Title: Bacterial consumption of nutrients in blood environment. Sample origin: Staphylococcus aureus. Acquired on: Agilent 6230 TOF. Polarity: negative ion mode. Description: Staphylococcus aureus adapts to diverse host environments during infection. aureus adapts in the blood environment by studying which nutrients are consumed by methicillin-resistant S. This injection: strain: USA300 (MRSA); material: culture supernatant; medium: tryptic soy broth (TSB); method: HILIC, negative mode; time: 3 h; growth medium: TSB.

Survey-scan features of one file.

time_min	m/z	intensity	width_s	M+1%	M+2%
10.13	376.104	6.1e3	14	-	-
10.14	836.429	3.5e4	12	57	19
10.14	431.172	1.2e4	14	-	-
10.14	360.108	9.7e3	16	-	-
10.14	904.416	9.4e3	13	53	-
10.14	894.388	9.3e3	13	58	53
10.14	418.173	6.2e3	21	-	-
10.16	307.066	4.5e4	14	18	-
10.16	229.046	1.9e4	15	-	-
10.16	231.046	8.7e3	11	-	-
10.18	390.120	6.8e3	17	-	-
10.18	256.066	6.3e3	13	-	-
10.19	145.923	2.8e4	99	-	-
10.19	288.075	2.1e4	19	18	34
10.19	447.210	1.9e4	9	24	-
10.19	686.267	1.5e4	11	44	44
10.19	696.295	1.4e4	11	42	-
10.19	935.519	1.4e4	10	51	-
10.19	193.074	8.5e3	21	-	-
10.19	866.405	8.4e3	11	49	-
10.19	888.390	6.9e3	12	52	-
10.21	136.861	4.4e4	85	-	-
10.21	393.153	1.6e4	11	-	-
10.21	409.182	1.3e4	14	30	-
10.21	335.106	1.1e4	14	-	-
10.21	294.056	8.0e3	33	-	-
10.21	111.868	7.0e3	7	-	-
10.21	395.150	6.2e3	16	-	-
10.23	366.092	2.8e4	18	21	-
10.23	357.165	1.2e4	5	-	-
10.23	479.192	6.2e3	14	-	-
10.24	223.082	5.2e4	18	-	-
10.24	477.171	5.0e4	12	24	-
10.24	598.282	2.6e4	10	-	-
10.24	115.919	1.9e4	97	-	-
10.24	601.276	1.6e4	12	38	-
10.24	238.985	1.2e4	122	-	-
10.24	136.975	7.4e3	21	-	-
10.26	252.097	1.4e4	16	-	-
10.26	291.070	7.7e3	18	-	-
10.28	380.137	6.4e3	17	-	-
10.29	462.184	2.3e4	20	-	-
10.29	142.978	1.5e4	96	-	-
10.29	495.300	9.5e3	58	39	-
10.29	599.284	9.0e3	10	40	-
10.29	327.063	8.0e3	10	-	-
10.31	160.914	7.6e3	83	-	-
10.31	111.862	7.2e3	6	-	-
10.31	224.084	6.8e3	23	-	-
10.31	138.860	6.7e3	103	-	-
10.33	1065.925	1.3e4	71	-	-
10.33	248.039	9.5e3	75	-	-
10.33	684.256	7.6e3	11	51	-
10.33	694.278	6.7e3	12	-	-
10.34	1165.809	1.3e4	13	69	57
10.34	360.105	9.8e3	20	-	-
10.34	240.092	6.1e3	95	-	-
10.36	215.031	4.3e4	97	-	-
10.36	204.969	1.4e4	94	-	-
10.36	379.138	1.3e4	11	-	-
10.36	431.024	1.2e4	98	-	-
10.36	571.496	1.1e4	55	-	-
10.36	566.255	6.8e3	13	-	-
10.38	94.924	1.8e4	76	-	-
10.38	217.029	1.7e4	86	-	-
10.38	411.055	1.0e4	39	-	-
10.38	589.311	7.1e3	77	-	-
10.38	381.136	6.4e3	14	-	-
10.39	208.933	2.6e4	71	-	-
10.39	958.971	2.5e4	140	-	-
10.39	349.125	1.2e4	10	-	-
10.39	327.071	1.1e4	12	-	-
10.39	357.132	9.5e3	31	-	-
10.39	83.975	8.0e3	80	-	-
10.41	112.937	2.6e4	124	-	-
10.41	463.182	1.5e4	23	30	31
10.41	353.009	1.2e4	94	-	-
10.41	137.967	1.0e4	90	-	-
10.43	136.887	3.4e4	88	13	-
10.43	286.949	2.8e4	36	17	17
10.43	142.927	1.3e4	74	-	-
10.43	157.009	1.1e4	66	-	-
10.43	218.961	1.1e4	54	-	-
10.43	182.030	1.0e4	54	-	-
10.43	90.130	8.1e3	17	-	-
10.46	92.927	2.7e4	51	-	-
10.46	146.964	1.9e4	24	-	-
10.46	279.081	8.3e3	17	-	-
10.48	210.967	4.5e4	60	-	-
10.48	330.077	4.4e4	22	15	-
10.48	155.011	3.2e4	61	-	-
10.48	355.005	8.4e3	77	-	-
10.48	186.001	7.7e3	56	-	-
10.48	420.997	7.5e3	93	-	-
10.48	275.039	7.3e3	36	-	-
10.49	135.894	9.1e3	64	-	-
10.49	268.037	7.4e3	50	-	-
10.49	983.994	7.0e3	147	-	-
10.51	454.182	3.0e4	20	21	-
10.51	252.062	2.3e4	21	-	-
